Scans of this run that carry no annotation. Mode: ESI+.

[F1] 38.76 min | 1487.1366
703.6917:378
704.6787:415
705.6357:5396
706.3774:361
719.7557:385
729.6837:302
782.6314:10000
783.6650:492
784.6438:583
796.6740:1065
965.7117:9761
966.7050:392
967.6760:865

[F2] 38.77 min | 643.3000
267.2470:3477
268.2307:854
269.3185:1725
341.0463:366
342.0733:832
583.5956:311
626.2964:10000

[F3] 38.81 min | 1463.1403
705.6202:5718
758.6165:10000
772.6874:964
941.6956:8979

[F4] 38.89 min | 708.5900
184.0193:10000
185.0123:4521
186.0092:2932
186.9811:355
690.6274:704

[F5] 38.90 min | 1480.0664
705.7045:787
720.6365:3154
721.6560:7700
722.6635:10000
723.6703:1953
732.9685:645
733.7312:1201
734.7354:3264
735.6993:1671
736.7622:2333
737.6107:506
746.6753:665
747.5319:1646
748.6638:1400
758.6563:4482
759.6140:8984
760.7202:7983
761.7327:3618
762.6949:522
766.5786:884
772.6859:1108
773.7955:792
775.7013:690
776.7427:1349
778.6693:571
882.6260:614
904.6857:1176
905.8851:455
906.7170:1083
942.6835:500
943.8071:634
959.7305:714
961.8772:715
1422.3125:1915
1447.3127:621
1464.1112:552

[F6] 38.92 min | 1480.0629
720.6545:5537
721.6166:10000
722.6031:3767
732.5599:558
733.5553:1345
734.6752:1197
735.5916:1307
736.6560:855
746.7348:1752
747.6804:1289
748.6656:1209
758.6025:6182
759.5881:8604
760.6083:4846
761.7317:738
762.7629:381
772.6173:880
773.6805:876
774.8035:687
904.8147:428
905.7823:354
930.6541:313
942.7988:408
1420.6816:654
1421.2932:648

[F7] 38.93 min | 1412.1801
705.6483:5420
706.6604:10000
707.6309:5454
720.6520:562
888.7627:1735
889.7277:4893
890.7126:4482

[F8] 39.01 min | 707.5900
184.0343:10000
185.0179:3054
186.0229:1103
689.6221:762

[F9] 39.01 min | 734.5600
184.0359:10000
185.0182:3022
186.0616:1196

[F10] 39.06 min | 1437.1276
705.6200:6895
719.7610:510
732.6078:9980
733.5262:302
746.6353:1065
915.6731:10000

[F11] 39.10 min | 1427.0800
705.6236:1829
706.6932:6558
707.7006:4573
719.6440:970
720.5294:7842
721.6627:9419
722.5790:4819
723.3245:709
734.2539:777
734.9427:647
735.7451:706
736.5607:338
888.8201:365
903.7117:2749
904.6885:10000
905.6899:5928

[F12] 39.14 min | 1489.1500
705.6274:5488
706.6449:329
719.6215:303
782.8345:329
783.8136:547
784.6224:10000
785.5193:380
798.6891:1145
887.7386:341
966.8787:659
967.6978:8311

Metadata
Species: Homo sapiens
MS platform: LTQ Orbitrap Velos
Preparation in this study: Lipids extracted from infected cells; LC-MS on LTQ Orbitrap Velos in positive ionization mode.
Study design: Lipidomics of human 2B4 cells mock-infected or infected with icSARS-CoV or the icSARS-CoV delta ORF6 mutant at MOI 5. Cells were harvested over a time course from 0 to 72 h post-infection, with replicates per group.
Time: 48 h post-infection
Method: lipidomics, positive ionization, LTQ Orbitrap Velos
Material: cells
Dose: MOI 5
Strain: 2B4
Treatment: icSARS-CoV infection
Data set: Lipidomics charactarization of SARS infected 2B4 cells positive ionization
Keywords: proteomics
Repository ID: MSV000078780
